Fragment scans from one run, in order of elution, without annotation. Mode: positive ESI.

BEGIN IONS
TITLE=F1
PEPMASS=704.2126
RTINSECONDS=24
365.1057 100
362.0968 24
163.0600 12
366.1090 7
325.1134 5
145.0493 4
353.0927 4
272.0664 2
END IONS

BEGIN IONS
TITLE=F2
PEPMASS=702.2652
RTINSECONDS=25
362.0963 100
163.0600 51
325.1139 20
353.0915 17
145.0491 16
365.1063 12
272.0661 8
281.0714 8
363.0984 6
343.1238 6
164.0625 4
263.0613 4
127.0391 4
97.0302 2
326.1178 2
200.0436 2
344.0833 2
91.0388 2
END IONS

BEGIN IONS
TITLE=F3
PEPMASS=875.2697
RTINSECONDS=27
362.0970 100
533.1575 12
363.0996 10
533.6566 5
353.0920 4
364.0932 3
281.0699 3
534.1581 2
END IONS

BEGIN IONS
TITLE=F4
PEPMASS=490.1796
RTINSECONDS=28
148.0607 100
130.0512 92
310.1281 35
147.0750 28
102.0537 28
292.1172 18
264.1255 14
145.0508 11
244.1006 10
178.0870 9
311.1300 8
163.0591 7
166.0861 6
265.1255 6
127.0407 6
146.0562 5
246.1073 5
132.0797 5
143.0579 4
97.0298 4
164.0638 4
130.1049 4
282.1298 4
131.0344 3
132.0559 3
274.0986 3
191.0380 3
198.0976 3
END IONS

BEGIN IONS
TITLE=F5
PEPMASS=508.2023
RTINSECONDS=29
120.0807 100
166.0862 54
365.1055 23
121.0840 7
149.0595 7
167.0893 6
204.0878 4
163.0584 4
107.0487 3
131.0462 3
145.0477 3
347.0940 2
103.0556 2
END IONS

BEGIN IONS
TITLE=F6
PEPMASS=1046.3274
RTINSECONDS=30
362.0963 100
533.1559 42
365.1067 22
533.6570 17
363.1003 8
325.1151 7
343.1228 5
163.0598 5
534.1549 4
366.1107 3
364.0978 2
END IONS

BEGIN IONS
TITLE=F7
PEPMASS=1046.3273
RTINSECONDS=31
362.0971 100
533.1538 40
365.1050 17
533.6556 15
363.0992 10
534.1589 8
325.1145 6
343.1246 3
163.0610 3
366.1425 3
364.1027 2
360.1526 2
366.1111 2
END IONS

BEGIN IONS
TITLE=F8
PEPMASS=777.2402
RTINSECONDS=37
435.1248 100
362.0965 45
397.0419 21
433.0219 19
353.0909 17
277.0047 16
435.0146 15
337.0193 12
295.0099 10
345.0975 9
288.9986 9
366.1385 8
436.1288 8
365.1028 8
272.0641 8
398.0401 7
329.0369 6
174.9716 6
281.0732 6
434.0218 6
163.0558 6
436.0255 6
216.9782 5
86.0359 5
339.0182 5
379.0343 5
264.0727 4
550.0964 4
END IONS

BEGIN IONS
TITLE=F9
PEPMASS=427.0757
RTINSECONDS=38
279.0390 100
261.0266 41
170.9963 18
182.0399 16
189.0098 14
201.0070 13
321.0561 13
427.0804 11
177.0078 11
191.0383 11
161.0110 10
362.0982 9
140.9846 9
266.9727 8
203.0169 8
237.0296 8
147.0318 8
195.0433 8
195.0143 7
188.0490 7
185.0111 7
262.0304 6
331.0896 6
144.9811 6
297.0453 6
164.9906 5
271.2362 5
219.0219 5
END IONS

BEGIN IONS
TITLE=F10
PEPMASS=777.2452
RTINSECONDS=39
362.0955 100
435.1256 98
397.0457 46
433.0204 32
435.0143 32
277.0030 25
436.1267 25
353.0899 21
264.0670 14
619.1129 14
278.0070 13
272.0639 11
365.1003 11
365.1373 11
281.0678 10
434.0223 9
436.0268 9
200.0469 9
289.0011 9
337.0237 8
145.0500 8
508.1511 8
629.1916 8
427.1358 8
437.1257 8
363.1147 7
366.1493 7
164.0608 7
END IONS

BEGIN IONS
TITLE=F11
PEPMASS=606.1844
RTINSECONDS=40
362.0974 100
435.1279 32
272.0697 28
200.0488 18
353.0964 15
264.0644 14
261.0346 12
363.0941 10
182.0367 9
263.0590 8
281.0657 8
366.1057 8
482.1425 8
291.0404 8
393.0046 8
183.9865 8
187.0253 7
365.1041 7
276.9971 7
408.1402 7
265.9580 6
427.0842 6
115.0405 6
209.0506 6
321.0359 6
485.9125 6
273.0718 6
197.9823 6
END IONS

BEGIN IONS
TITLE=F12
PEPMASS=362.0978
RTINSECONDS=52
200.0450 100
261.0243 95
153.0312 82
279.0345 72
170.9976 61
185.0427 56
219.0166 52
182.0322 51
115.0436 47
143.0007 47
98.9745 47
282.8422 44
145.0503 41
184.9246 40
321.0672 39
165.0213 38
328.0319 37
147.0444 36
189.0065 36
91.0372 34
285.9374 34
206.1202 33
191.0350 33
339.2402 33
169.9864 32
202.8852 31
97.0302 31
149.0095 31
END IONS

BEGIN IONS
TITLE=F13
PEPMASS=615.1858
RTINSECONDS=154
337.1067 100
301.0739 13
338.1071 11
280.0957 4
438.0614 3
433.5093 3
304.0804 3
339.1115 3
543.5599 3
371.8861 2
336.0541 2
467.2188 2
158.9088 2
499.9951 2
578.9602 2
333.0511 2
323.1214 2
360.9736 2
384.9275 2
END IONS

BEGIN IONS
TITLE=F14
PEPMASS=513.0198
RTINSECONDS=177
256.0156 100
258.0125 67
257.0174 11
259.0203 11
260.0104 9
381.2856 5
373.9011 4
169.0133 4
420.8206 4
201.1614 4
269.9275 3
443.0369 3
290.9876 3
268.1223 3
511.1573 3
363.3967 3
287.8420 3
396.8792 3
175.9810 3
322.8075 3
397.9151 3
312.8940 3
342.9390 3
260.0483 3
412.2912 3
290.0793 3
414.4065 3
379.3732 2
END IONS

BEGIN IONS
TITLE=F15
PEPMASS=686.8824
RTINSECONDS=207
230.1147 100
119.0815 68
211.1449 58
183.1501 53
365.2067 42
195.0776 31
456.2769 30
252.1101 30
448.2296 29
282.1887 27
379.1755 22
413.7338 20
202.1195 20
334.1853 20
519.2683 18
205.1181 17
572.3300 16
615.3657 15
325.1872 15
110.0722 15
470.2731 14
513.7930 14
666.3533 14
462.2416 13
414.2354 13
308.1820 13
572.8398 11
632.3486 11
END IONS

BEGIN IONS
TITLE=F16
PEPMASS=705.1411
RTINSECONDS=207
229.1557 100
230.1581 25
183.1498 20
644.0204 17
422.7742 12
591.3077 12
551.2491 11
147.0807 11
181.0619 10
634.8098 10
483.2755 9
599.0529 9
231.1605 9
323.2245 8
470.7720 8
579.6631 8
611.3071 8
184.1522 8
519.7871 8
697.3349 7
268.1704 7
362.9131 7
368.2361 7
453.5557 7
690.8552 7
484.4949 7
557.3336 7
297.9090 7
END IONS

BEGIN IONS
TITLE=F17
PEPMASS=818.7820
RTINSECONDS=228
199.1426 100
198.1251 32
226.1181 25
171.1511 21
715.0418 20
136.0746 18
649.6666 13
740.4461 12
714.6969 12
169.1339 12
791.9055 12
115.0843 12
197.1329 11
752.7322 11
715.7087 11
211.1478 10
328.1598 10
500.2676 9
227.1174 9
715.4047 9
110.0646 9
338.1330 8
130.0979 8
562.8939 8
211.1131 8
389.2166 8
552.3149 8
340.1813 8
END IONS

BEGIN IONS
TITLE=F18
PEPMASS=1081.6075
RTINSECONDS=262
426.2412 100
425.7502 89
482.2904 65
862.4843 55
572.3281 38
448.2303 38
110.0714 37
539.3314 35
205.1191 33
785.4240 31
455.2699 29
280.1644 27
390.2278 27
666.3642 27
729.4056 27
850.5056 27
623.4040 26
230.1151 25
211.1470 25
963.5732 24
918.8367 24
864.8249 22
933.5103 22
415.2540 22
784.9451 22
730.4092 21
918.4955 21
740.3760 21
END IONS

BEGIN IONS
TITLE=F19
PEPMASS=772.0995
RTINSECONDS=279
229.1557 100
226.1173 34
120.0793 24
226.1540 20
183.1514 13
339.1996 12
230.1584 11
227.1181 10
147.1135 8
601.2944 8
182.0837 8
171.0737 8
742.9310 8
217.1281 7
110.0737 7
235.1169 7
263.1076 7
340.2411 7
607.7323 6
695.7154 6
211.1418 6
243.1418 6
622.0437 6
341.1467 6
138.0752 6
86.0988 5
439.2980 5
509.2993 5
END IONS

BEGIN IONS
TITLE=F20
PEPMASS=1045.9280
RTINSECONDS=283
354.1762 100
226.1184 47
323.1709 36
185.1287 31
889.5107 29
183.1502 29
1038.6239 29
282.1838 27
862.4767 27
298.2113 26
620.3759 25
280.1657 25
648.4407 24
453.2408 24
426.2395 24
169.1329 24
233.1295 24
552.3168 23
198.1317 23
408.2217 22
243.1412 20
890.0348 20
1038.1283 20
729.3950 19
252.1130 19
890.5142 18
905.5002 18
604.3351 18
END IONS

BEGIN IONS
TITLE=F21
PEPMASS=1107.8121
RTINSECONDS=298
226.1194 100
345.1755 65
339.2039 30
230.1124 26
183.1502 26
211.1449 26
323.1705 25
436.2552 23
312.2307 21
171.1493 21
199.1455 20
325.1875 19
159.0936 18
598.2963 17
408.2547 17
346.1787 17
388.1586 16
324.2243 16
511.2901 15
453.2707 15
138.0530 14
198.1244 14
185.0894 14
268.1678 14
306.1903 14
248.1285 14
681.8875 13
745.4030 13
END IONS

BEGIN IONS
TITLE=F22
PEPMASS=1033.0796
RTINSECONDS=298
226.1171 100
183.1489 50
227.1237 34
436.2540 34
211.1434 33
198.1248 29
323.1747 26
511.2901 25
171.1481 21
181.0962 20
624.3712 19
458.2615 19
327.1638 18
354.1779 17
199.1403 16
197.1325 15
169.1324 15
340.1896 15
409.2858 15
204.0907 14
361.2003 13
729.3981 13
252.1097 13
408.2282 12
596.3771 12
115.0860 12
664.3564 12
295.1761 12
END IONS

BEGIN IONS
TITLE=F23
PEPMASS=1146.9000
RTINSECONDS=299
226.1189 100
197.1284 47
436.2549 27
211.1448 22
183.1500 21
453.2442 20
1059.6145 20
1143.6384 19
323.1706 18
268.1680 18
198.1249 17
408.2553 17
115.0856 17
727.9130 17
697.3762 16
199.1408 16
381.2711 16
511.2862 15
624.3688 15
101.0697 14
110.0735 14
169.0973 13
448.2353 13
169.1322 13
550.2979 13
354.1771 12
184.1506 12
864.4771 11
END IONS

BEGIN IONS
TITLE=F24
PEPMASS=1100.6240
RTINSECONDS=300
226.1181 100
211.1441 53
199.1420 39
183.1492 39
169.1325 30
323.1751 29
436.2583 27
171.1477 24
197.1295 20
598.3041 20
198.1215 19
624.3672 18
470.2404 17
227.1034 17
245.1261 16
507.2182 16
199.1105 15
115.0882 15
282.1794 15
511.2878 15
422.2414 15
309.1595 14
729.4017 14
324.2255 14
354.1796 13
1059.6276 13
578.3109 12
172.1578 12
END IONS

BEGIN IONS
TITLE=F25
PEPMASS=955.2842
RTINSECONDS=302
226.1180 100
211.1444 64
183.1491 54
323.1736 35
115.0881 27
339.2014 26
436.2545 24
354.1786 23
453.2523 22
198.1250 22
233.1278 21
437.2318 21
533.3082 19
624.3790 19
327.1629 19
440.2439 19
169.0965 18
226.1531 18
261.1213 17
367.2322 17
511.2919 17
282.1832 17
677.4135 16
716.3557 16
215.1386 16
598.3098 16
697.3700 16
245.1290 16
END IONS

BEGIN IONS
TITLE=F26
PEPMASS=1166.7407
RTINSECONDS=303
226.1190 100
436.2554 48
183.1484 42
211.1440 36
1059.6279 33
624.3679 29
511.2881 28
323.1675 28
470.2395 24
598.3002 23
640.3805 21
354.1773 20
1144.6453 20
697.3648 19
345.1776 18
1143.6470 17
1015.8186 15
663.4208 15
453.2506 14
487.2657 14
946.5302 13
599.3004 13
339.2036 13
212.1472 13
572.3300 12
327.1653 12
198.1269 11
905.4938 11
END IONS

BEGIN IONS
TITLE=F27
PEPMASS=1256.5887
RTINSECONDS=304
226.1195 100
211.1445 57
436.2545 30
1060.6149 27
511.2917 27
440.2454 24
323.1772 24
327.1671 24
453.2437 23
183.1542 22
1043.5724 21
552.3096 19
438.7557 19
946.5298 18
324.2213 18
625.3680 17
422.2422 17
1043.0779 17
281.1687 16
1143.6461 15
342.1904 15
598.2957 15
1078.9199 15
680.3412 15
862.4646 14
905.4924 14
470.2720 14
309.1527 14
END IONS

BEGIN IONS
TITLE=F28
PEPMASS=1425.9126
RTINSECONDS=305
226.1211 100
436.2532 70
183.1495 31
511.2899 28
624.3713 27
211.1442 23
327.1662 23
408.2600 19
598.3040 18
640.3812 18
323.1708 17
1354.7599 17
437.2550 17
1190.6616 17
1016.0840 16
697.3624 15
1190.4158 14
1190.1611 14
1059.6178 14
452.2880 14
388.1645 14
533.3158 14
1355.1035 13
227.1207 13
625.3727 13
1354.4438 12
893.4883 12
440.2557 11
END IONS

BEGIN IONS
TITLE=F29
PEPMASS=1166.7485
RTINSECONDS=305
226.1197 100
211.1423 61
183.1485 55
436.2566 36
323.1703 32
598.2994 30
511.2825 26
115.0851 24
388.1642 23
640.3751 22
470.2440 22
354.1787 21
640.8867 21
327.1653 21
487.2693 20
453.2416 19
1059.6195 19
946.5248 19
1060.6129 18
1143.6536 18
227.1249 18
599.3050 17
339.2037 15
721.4258 15
862.4764 15
257.1202 15
507.2250 15
448.2318 14
END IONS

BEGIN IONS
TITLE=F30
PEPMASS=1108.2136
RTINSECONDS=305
226.1182 100
323.1720 32
183.1513 29
436.2547 25
354.1804 20
507.2241 20
169.1301 18
625.3790 18
624.3738 17
388.1643 17
101.0723 16
198.1245 16
640.4087 16
227.1273 15
890.0258 15
470.2441 14
324.2306 13
211.1447 13
946.5375 13
226.1567 12
862.4790 12
339.1997 12
422.2403 11
197.1293 11
280.1632 11
788.4292 11
410.2437 11
327.1632 11
END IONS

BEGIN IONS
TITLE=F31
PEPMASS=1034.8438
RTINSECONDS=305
226.1180 100
183.1480 40
211.1435 29
354.1759 26
697.3721 19
408.2577 18
129.1016 17
323.1708 17
120.0791 17
339.2021 17
86.0973 16
243.1111 16
327.1732 15
226.1539 14
233.1294 14
169.1339 14
436.2534 13
509.3100 13
487.2677 13
198.1248 12
624.3732 12
604.8297 12
640.3813 11
776.4479 11
889.5145 11
205.1209 11
511.2978 11
577.3134 11
END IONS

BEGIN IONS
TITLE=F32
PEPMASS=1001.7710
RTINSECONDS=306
226.1178 100
183.1490 44
211.1434 40
198.1246 35
436.2498 34
354.1777 32
323.1705 30
282.1778 26
339.2007 26
110.0708 24
169.1354 22
318.1451 22
245.1285 21
453.2405 21
227.1205 21
136.0824 17
226.1505 17
327.1644 17
599.3069 16
697.3677 16
624.3701 16
600.3079 16
729.4053 15
480.2584 15
280.1638 15
340.1603 14
666.3514 14
129.1046 14
END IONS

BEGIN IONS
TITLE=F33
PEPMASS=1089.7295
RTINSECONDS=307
226.1199 100
211.1424 34
183.1502 25
245.1318 23
436.2495 23
115.0865 20
862.4632 19
426.2386 18
169.0998 17
198.1259 16
197.1268 14
819.4695 14
408.2622 13
440.2441 13
373.1920 13
480.3186 13
340.1607 13
408.2263 13
624.3560 12
1060.6003 12
339.2002 12
452.2851 12
129.1038 11
199.1407 11
354.1723 11
323.1725 11
887.4750 11
341.2518 10
END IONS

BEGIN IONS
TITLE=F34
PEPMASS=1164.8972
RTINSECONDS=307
226.1186 100
183.1495 63
436.2562 62
211.1435 59
323.1723 41
598.2975 35
354.1785 32
511.2851 31
110.0721 31
115.0867 29
1143.6462 27
507.2315 26
640.3780 21
485.2938 20
946.5410 20
729.3989 20
624.3734 19
640.8754 19
226.1547 18
600.3269 18
533.3138 18
324.2284 17
228.1371 17
552.3165 17
440.2641 17
863.4937 17
449.2331 16
473.7751 16
END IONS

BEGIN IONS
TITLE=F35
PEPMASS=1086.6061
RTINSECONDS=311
226.1179 100
211.1449 75
183.1486 65
268.1295 57
323.1703 42
436.2559 40
399.2257 39
511.2862 38
381.2095 38
286.1388 37
624.3716 35
354.1808 35
327.1662 27
453.2452 27
572.3188 26
227.1197 26
198.1245 26
181.0988 25
408.2579 23
470.2457 22
598.3007 22
185.0936 21
507.2185 19
452.2838 19
464.2192 19
1059.6182 19
625.3737 19
422.2401 18
END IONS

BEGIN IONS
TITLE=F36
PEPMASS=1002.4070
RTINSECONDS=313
226.1215 100
183.1496 43
381.2139 37
211.1457 29
198.1226 26
280.1645 24
453.2430 23
354.1832 23
624.3721 22
110.0721 22
422.2400 21
226.1534 21
598.3006 20
286.1376 20
511.2874 19
309.1582 19
323.1697 18
436.2538 18
217.1331 16
507.2287 16
692.3515 16
86.0971 16
230.1139 15
339.1960 15
909.8388 15
268.1320 15
169.1367 15
371.2259 15
END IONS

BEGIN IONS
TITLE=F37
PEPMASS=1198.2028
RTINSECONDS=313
226.1201 100
399.2215 42
286.1393 38
211.1452 36
436.2567 34
323.1748 33
183.1490 32
381.2120 29
624.3698 28
470.2411 28
268.1255 27
1060.5985 27
1143.6396 25
697.3773 25
1059.6213 23
947.5620 23
511.2886 22
862.4689 22
1144.6484 21
388.1606 21
354.1767 20
784.9684 18
440.2552 17
228.1337 17
487.2734 17
226.1495 16
185.0887 16
198.1229 16
END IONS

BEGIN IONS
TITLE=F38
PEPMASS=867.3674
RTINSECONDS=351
453.1668 100
454.1725 16
455.1797 10
437.1898 7
115.0873 7
169.0210 5
454.2269 5
439.2549 5
453.9237 5
396.2673 4
226.1139 4
535.8638 4
708.3708 4
211.1391 4
478.0593 4
668.8783 4
577.6538 4
186.9917 3
269.0555 3
183.1629 3
151.1463 3
534.7894 3
555.9226 3
680.9344 3
110.0689 3
733.0437 3
431.0472 3
700.9780 3
END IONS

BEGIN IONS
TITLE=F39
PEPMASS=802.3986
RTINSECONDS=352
337.2738 100
220.0367 28
338.2771 22
556.3022 9
250.0488 8
437.1967 7
466.1310 6
109.1012 4
784.3922 4
283.9470 4
448.1095 4
169.0238 4
528.7208 4
713.9057 4
508.1120 4
263.2388 4
604.9827 4
802.3952 4
475.1562 4
134.0630 4
268.1033 4
440.2197 4
444.2496 4
463.2323 4
557.3288 4
591.3239 3
320.3990 3
435.1343 3
END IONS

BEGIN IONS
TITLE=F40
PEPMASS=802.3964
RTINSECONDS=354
337.2717 100
338.2817 22
220.0349 14
556.3047 10
437.1939 10
675.4672 9
250.0497 9
184.0687 8
439.2120 8
310.2092 7
276.9393 7
622.3422 7
264.9443 7
294.0719 7
579.8245 7
430.1261 6
437.8839 6
692.9875 6
153.0647 6
189.0517 6
206.9200 6
196.8796 6
108.0789 5
335.2654 5
587.9672 5
182.0881 5
362.9956 5
374.9103 5
END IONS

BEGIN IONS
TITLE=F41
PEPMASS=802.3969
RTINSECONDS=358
337.2753 100
556.3043 81
557.3054 28
538.2914 20
220.0387 20
338.2765 14
140.0726 13
604.3181 11
152.0704 9
558.3096 8
478.2908 7
294.0762 7
586.3188 6
188.0897 6
106.0643 5
122.0620 5
460.2791 4
206.1032 4
606.3269 4
766.3734 4
767.3859 3
127.0413 3
784.3766 3
363.9222 3
418.4340 3
568.2985 3
170.0843 3
459.0360 3
END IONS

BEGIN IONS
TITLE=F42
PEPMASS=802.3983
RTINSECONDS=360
337.2728 100
556.3012 62
140.0710 21
557.3053 19
538.2880 12
338.2796 11
294.0878 10
350.1451 9
539.3018 9
766.3734 8
220.0367 8
478.2874 7
188.0966 7
586.3049 6
368.1446 6
184.0822 5
604.3144 5
561.9355 4
651.6837 4
465.1946 4
217.1236 4
547.0366 4
122.0626 4
159.9816 4
452.2753 4
696.9857 4
774.8956 3
587.3248 3
END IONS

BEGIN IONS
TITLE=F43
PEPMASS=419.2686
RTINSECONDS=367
265.1313 100
247.1219 54
229.1121 15
211.0999 12
283.1414 9
266.1395 9
248.1282 4
419.2672 3
267.1355 3
383.2459 2
231.1023 2
END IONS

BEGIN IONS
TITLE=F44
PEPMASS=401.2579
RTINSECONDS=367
265.1328 100
247.1222 52
229.1122 18
211.0977 14
266.1402 14
283.1422 12
248.1275 12
249.1559 7
230.1113 5
133.0306 4
165.0567 4
134.9890 4
341.8692 4
195.1310 4
359.2408 3
247.9420 3
153.0058 3
275.0593 3
222.9658 3
239.1838 3
342.1995 3
252.0915 3
328.1754 3
267.0679 3
229.8684 3
112.9636 3
399.0367 3
287.9440 3
END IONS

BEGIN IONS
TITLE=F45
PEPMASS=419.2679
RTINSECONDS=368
247.1202 100
265.1335 92
211.1044 22
283.1436 19
229.1123 19
253.9965 10
351.6505 8
162.9506 8
155.9523 7
251.1232 6
255.1286 6
266.1227 6
155.0714 6
273.1229 6
241.9338 6
267.1304 6
170.0543 6
271.9353 5
300.8173 5
313.1053 5
161.1341 5
149.0105 5
363.0442 5
264.2833 5
149.0715 5
311.1850 5
215.0349 5
END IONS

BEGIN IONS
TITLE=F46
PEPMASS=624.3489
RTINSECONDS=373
622.0286 100
540.0057 14
337.2730 9
558.0179 8
477.9898 5
393.9679 4
351.9617 3
475.9901 3
455.9871 3
338.2781 3
415.9710 2
END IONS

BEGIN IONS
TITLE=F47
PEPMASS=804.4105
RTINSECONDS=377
558.3167 100
339.2905 99
540.3044 31
152.0710 22
340.2946 19
606.3454 14
220.0375 13
560.3303 12
188.0944 10
588.3293 10
140.0739 10
559.3268 9
480.3051 8
380.0631 8
750.9663 7
561.3209 7
615.1180 6
402.9116 6
231.1225 6
786.3994 6
171.0127 5
252.1619 5
589.3221 5
509.7365 5
721.0016 5
340.3915 5
396.9490 5
205.0061 5
END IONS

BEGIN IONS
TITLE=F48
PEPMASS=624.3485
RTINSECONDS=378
622.0284 100
540.0061 14
337.2734 13
558.0184 6
477.9830 5
570.3217 4
393.9748 4
154.0868 4
413.9773 4
234.0532 3
475.9917 3
331.9493 2
455.9859 2
136.0757 2
END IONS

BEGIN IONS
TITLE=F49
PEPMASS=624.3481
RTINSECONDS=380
622.0279 100
540.0068 14
337.2726 11
477.9879 6
234.0519 5
455.9843 5
475.9975 4
552.3064 3
558.0109 3
570.3169 3
154.0845 2
393.9686 2
415.9756 2
END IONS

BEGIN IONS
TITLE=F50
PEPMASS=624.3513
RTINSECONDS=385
622.0284 100
540.0071 16
477.9877 7
558.0137 5
393.9688 4
455.9852 3
475.9960 3
END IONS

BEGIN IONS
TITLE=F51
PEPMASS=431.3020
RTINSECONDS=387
223.0505 100
349.1901 77
275.1525 76
331.1801 67
167.0227 54
293.1621 46
149.0125 45
203.1125 31
131.0030 27
294.1951 26
239.1319 21
257.1440 19
112.0289 17
257.2108 16
224.0527 9
313.1702 9
332.1851 8
350.1922 8
294.1638 8
294.6971 6
276.1523 6
183.1760 6
258.2146 5
121.0333 5
311.1745 5
191.0248 4
240.1362 4
123.1139 4
END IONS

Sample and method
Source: Homo sapiens
Acquired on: maXis
Sample: extract: methanol-water (4:1); clinical group: healthy; method: positive ESI, C18 RP-UPLC, maXis Impact, 10 uL injection; material: breast milk
Accession: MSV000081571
